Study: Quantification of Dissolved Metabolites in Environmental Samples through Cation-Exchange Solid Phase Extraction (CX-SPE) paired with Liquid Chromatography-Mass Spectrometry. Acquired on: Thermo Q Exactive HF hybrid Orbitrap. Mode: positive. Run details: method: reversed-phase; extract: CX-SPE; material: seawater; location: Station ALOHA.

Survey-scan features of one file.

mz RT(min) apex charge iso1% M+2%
474.210 9.73 3.2e5 1 27 -
222.584 9.73 2.0e5 2 33 -
219.138 9.73 1.2e5 - - -
308.280 9.73 3.5e5 1 20 -
291.253 9.73 2.2e5 1 16 -
313.235 9.73 1.1e5 - - -
293.117 9.73 1.0e5 - - -
305.115 9.73 7.1e4 - - -
337.105 9.74 4.5e5 1 22 -
95.050 9.74 3.1e5 - - -
336.311 9.74 8.1e4 - - -
410.160 9.74 8.0e4 - - -
279.207 9.75 3.2e5 1 19 -
360.181 9.75 2.9e5 1 22 -
332.150 9.75 2.2e5 1 20 -
315.123 9.75 2.0e5 1 23 -
488.099 9.75 7.5e4 - - -
430.202 9.76 2.0e5 1 39 -
437.175 9.77 6.8e4 - - -
199.988 9.77 2.1e5 - - -
335.279 9.78 3.1e5 1 19 -
357.261 9.78 1.2e5 - - -
472.212 9.78 8.9e4 1 32 -
239.623 9.78 1.5e5 2 29 -
230.248 9.79 7.2e4 - - -
188.564 9.80 3.6e5 - - -
279.232 9.80 1.7e5 1 23 -
379.306 9.80 1.4e5 1 30 -
356.280 9.80 1.0e5 - - -
337.235 9.80 7.1e4 - - -
263.107 9.81 2.8e5 - - -
332.280 9.81 2.6e5 1 19 -
297.243 9.81 1.9e5 1 21 -
315.253 9.81 1.8e5 1 18 -
401.288 9.81 1.4e5 1 31 -
218.130 9.81 1.1e5 2 38 -
281.117 9.81 4.3e5 1 18 -
182.033 9.81 7.2e4 - - -
331.230 9.82 3.1e5 1 19 -
440.359 9.82 3.9e5 1 25 -
299.034 9.82 9.9e4 - - -
291.253 9.83 9.5e4 - - -
265.216 9.83 6.8e4 - - -
484.385 9.83 1.2e5 1 24 -
281.248 9.83 7.0e4 - - -
239.107 9.84 3.2e5 1 21 -
299.258 9.84 1.3e5 1 23 -
219.138 9.84 1.0e5 2 24 -
95.050 9.85 2.9e5 - - -
311.164 9.85 3.3e5 1 18 -
293.154 9.85 2.6e5 1 21 -
528.411 9.85 7.7e4 - - -
265.159 9.86 2.1e5 1 22 -
111.021 9.87 3.9e5 - - -
94.546 9.88 1.1e5 - - -
267.172 9.88 8.1e4 - - -
221.576 9.89 1.4e5 - - -
124.041 9.90 1.2e5 - - -
352.155 9.90 8.4e4 - - -
200.201 9.91 1.2e5 - - -
442.202 9.91 2.2e5 1 28 -
461.215 9.91 6.9e4 - - -
313.180 9.92 1.2e5 1 25 -
124.042 9.92 1.0e5 - - -
470.233 9.92 9.9e4 1 29 -
273.091 9.92 6.9e4 2 46 -
502.242 9.92 2.1e5 - - -
171.006 9.95 2.5e5 - - -
430.202 9.96 2.3e5 1 30 -
124.041 9.96 1.1e5 - - -
468.166 9.96 7.2e4 - - -
315.253 9.97 1.2e5 1 19 -
167.994 9.98 1.6e5 - - -
274.036 9.99 2.9e5 1 18 -
143.011 9.99 2.7e5 - - -
273.149 10.00 8.2e4 - - -
111.021 10.00 4.0e5 - - -
102.092 10.00 2.0e5 - - -
302.306 10.01 1.9e5 1 28 -
218.102 10.02 1.3e5 2 24 -
458.197 10.03 2.0e5 1 33 -
440.175 10.03 1.0e5 - - -
273.112 10.03 1.3e5 - - -
188.564 10.06 3.6e5 - - -
380.150 10.06 1.7e5 1 20 -
408.181 10.06 7.7e4 - - -
222.516 10.09 6.9e4 - - -
239.623 10.10 7.0e4 - - -
102.533 10.10 4.4e5 - - -
102.092 10.10 1.8e5 - - -
111.021 10.11 3.7e5 - - -
285.112 10.11 1.9e5 - - -
95.050 10.11 2.7e5 - - -
256.133 10.11 2.0e5 1 18 -
488.226 10.12 3.0e5 1 26 -
447.199 10.13 8.8e4 1 31 -
336.254 10.13 8.8e4 - - -
255.232 10.13 8.6e4 - - -
371.093 10.15 3.0e5 1 30 9
102.092 10.16 1.9e5 - - -
